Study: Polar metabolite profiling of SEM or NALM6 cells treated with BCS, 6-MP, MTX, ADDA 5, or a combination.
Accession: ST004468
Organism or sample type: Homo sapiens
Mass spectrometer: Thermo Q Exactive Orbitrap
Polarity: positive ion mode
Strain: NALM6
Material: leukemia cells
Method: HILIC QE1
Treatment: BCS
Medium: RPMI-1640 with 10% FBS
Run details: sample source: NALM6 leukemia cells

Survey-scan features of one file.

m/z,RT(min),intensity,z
239.148,8.51,1.4e5,-
376.135,8.51,1.3e5,-
228.232,8.51,1.2e5,-
519.258,8.51,1.2e5,-
224.055,8.51,1.1e5,-
92.046,8.51,1.0e5,-
91.724,8.51,9.3e4,-
449.104,8.51,8.8e4,-
172.133,8.51,8.7e4,-
174.127,8.51,8.6e4,-
530.053,8.53,2.7e5,-
237.108,8.53,2.5e5,-
120.102,8.53,2.0e5,-
691.136,8.53,1.9e5,-
176.103,8.53,1.3e5,-
193.053,8.53,1.2e5,-
247.139,8.53,1.2e5,-
351.043,8.53,1.1e5,-
227.066,8.53,1.1e5,-
177.033,8.53,1.0e5,-
158.165,8.53,9.5e4,-
376.087,8.53,8.9e4,-
139.055,8.56,5.1e5,-
134.045,8.56,4.4e5,-
159.076,8.56,1.3e5,-
240.107,8.56,1.3e5,-
168.011,8.56,7.6e4,-
324.085,8.59,4.4e5,-
475.094,8.59,4.0e5,-
309.094,8.59,3.0e5,-
491.090,8.59,2.6e5,-
356.075,8.59,2.4e5,-
124.124,8.59,2.2e5,-
584.144,8.59,1.4e5,-
428.093,8.59,9.5e4,-
274.055,8.59,9.0e4,-
263.076,8.59,8.1e4,-
124.092,8.62,7.2e5,-
376.026,8.62,3.5e5,-
442.037,8.62,1.4e5,-
461.358,8.62,1.3e5,-
311.050,8.62,1.3e5,-
560.078,8.64,8.8e5,-
505.099,8.64,3.5e5,-
981.141,8.64,2.4e5,-
124.094,8.64,1.8e5,-
184.087,8.64,1.4e5,-
430.037,8.64,1.3e5,-
340.080,8.67,6.5e5,-
292.113,8.67,3.4e5,-
488.066,8.67,3.2e5,-
311.094,8.67,2.5e5,-
323.078,8.67,1.5e5,-
147.055,8.67,1.5e5,-
145.060,8.67,1.0e5,-
234.097,8.70,4.7e5,-
195.122,8.70,2.8e5,-
378.068,8.70,2.1e5,-
386.162,8.70,1.9e5,-
272.999,8.70,1.5e5,-
182.165,8.70,9.7e4,-
439.224,8.70,6.0e4,-
214.071,8.72,9.3e5,1
415.080,8.72,8.9e5,1
261.071,8.72,8.5e5,-
184.066,8.72,6.7e5,-
198.076,8.72,6.3e5,-
499.062,8.72,5.7e5,-
397.069,8.72,4.5e5,-
250.998,8.72,4.1e5,-
195.076,8.72,4.1e5,-
413.064,8.72,4.1e5,-
433.091,8.72,4.0e5,-
454.118,8.72,3.9e5,-
431.075,8.72,3.9e5,-
437.092,8.72,3.3e5,-
279.082,8.72,3.2e5,-
155.010,8.72,2.6e5,-
190.047,8.72,2.5e5,-
506.256,8.72,2.4e5,-
336.140,8.72,2.4e5,-
379.059,8.72,2.1e5,-
309.079,8.72,1.9e5,-
367.016,8.72,1.9e5,-
561.081,8.72,1.9e5,-
176.961,8.72,1.8e5,-
315.080,8.72,1.7e5,-
529.046,8.72,1.6e5,-
722.509,8.72,1.5e5,-
150.055,8.72,1.5e5,-
982.143,8.72,1.4e5,-
448.048,8.72,1.4e5,-
170.057,8.72,1.3e5,-
216.984,8.72,1.3e5,-
157.133,8.72,1.2e5,-
953.150,8.72,1.2e5,-
229.199,8.72,8.9e4,-
346.087,8.72,8.5e4,-
202.180,8.72,7.8e4,-
72.068,8.75,2.6e5,-
441.059,8.75,1.4e5,-
143.034,8.75,1.2e5,-
187.023,8.75,1.2e5,-
352.320,8.75,1.1e5,-
239.138,8.75,1.0e5,-
124.091,8.80,8.7e5,-
124.094,8.80,2.5e5,-
120.044,8.80,2.4e5,-
602.155,8.80,2.3e5,-
217.089,8.80,2.2e5,-
178.108,8.80,1.9e5,-
493.075,8.80,1.7e5,-
196.006,8.80,1.7e5,-
166.108,8.80,1.6e5,-
124.125,8.80,1.5e5,-
209.044,8.80,1.4e5,-
228.232,8.80,1.4e5,-
135.080,8.80,1.2e5,-
388.998,8.80,1.1e5,-
426.124,8.80,9.6e4,-
199.143,8.80,8.5e4,-
134.060,8.80,7.8e4,-
149.082,8.83,1.8e5,-
100.039,8.83,1.2e5,-
218.113,8.86,8.7e4,-
489.114,8.88,4.4e5,-
166.061,8.88,3.5e5,-
339.069,8.88,3.2e5,-
258.037,8.88,2.6e5,-
378.150,8.88,1.7e5,-
203.102,8.88,1.7e5,-
350.015,8.88,1.4e5,-
175.071,8.88,1.3e5,-
323.097,8.88,9.8e4,-
199.071,8.88,8.3e4,-
135.101,8.88,8.2e4,-
141.065,8.91,8.8e5,-
111.091,8.91,6.9e5,-
100.112,8.91,5.4e5,-
256.093,8.91,5.1e5,-
302.086,8.91,4.0e5,-
391.134,8.91,3.5e5,-
321.053,8.91,2.2e5,-
721.505,8.91,2.0e5,-
188.103,8.91,1.4e5,-
370.167,8.91,1.3e5,-
410.373,8.91,9.2e4,-
205.081,8.94,6.4e5,-
273.119,8.94,5.3e5,-
212.043,8.94,4.5e5,-
310.112,8.94,4.2e5,-
277.150,8.94,3.7e5,-
337.040,8.94,2.5e5,-
192.067,8.94,1.6e5,-
366.083,8.94,1.6e5,-
480.122,8.94,1.4e5,-
461.206,8.94,1.3e5,-
151.050,8.94,1.3e5,-
176.081,8.94,1.2e5,-
361.087,8.94,1.2e5,-
519.259,8.94,1.0e5,-
136.112,8.94,9.9e4,-
233.065,8.94,9.1e4,-
131.085,8.94,9.0e4,-
196.119,8.96,2.3e5,-
166.082,8.96,2.2e5,-
124.082,8.99,6.4e5,-
147.091,8.99,6.1e4,-
260.052,9.02,7.1e5,-
138.055,9.02,4.3e5,-
204.086,9.02,4.0e5,-
450.018,9.02,3.4e5,-
248.123,9.02,3.2e5,-
348.070,9.02,3.0e5,-
384.093,9.02,2.6e5,-
72.044,9.02,1.8e5,-
292.102,9.02,1.6e5,-
247.087,9.02,1.6e5,-
228.050,9.02,1.4e5,-
74.023,9.02,1.4e5,-
773.151,9.02,1.2e5,-
350.119,9.02,1.1e5,-
452.246,9.02,8.1e4,-
734.568,9.02,8.1e4,-
172.072,9.02,7.6e4,-
608.088,9.04,6.9e5,1
167.068,9.04,6.6e5,-
166.080,9.04,3.9e5,-
276.118,9.04,3.5e5,-
166.056,9.04,3.1e5,-
166.013,9.04,2.5e5,-
282.034,9.04,9.7e4,-
161.082,9.04,7.5e4,-
166.129,9.07,1.8e5,-
205.191,9.07,1.6e5,-
419.113,9.07,1.4e5,-
522.251,9.07,8.4e4,-
537.191,9.07,8.4e4,-
124.082,9.10,5.5e5,-
166.076,9.10,5.2e5,-
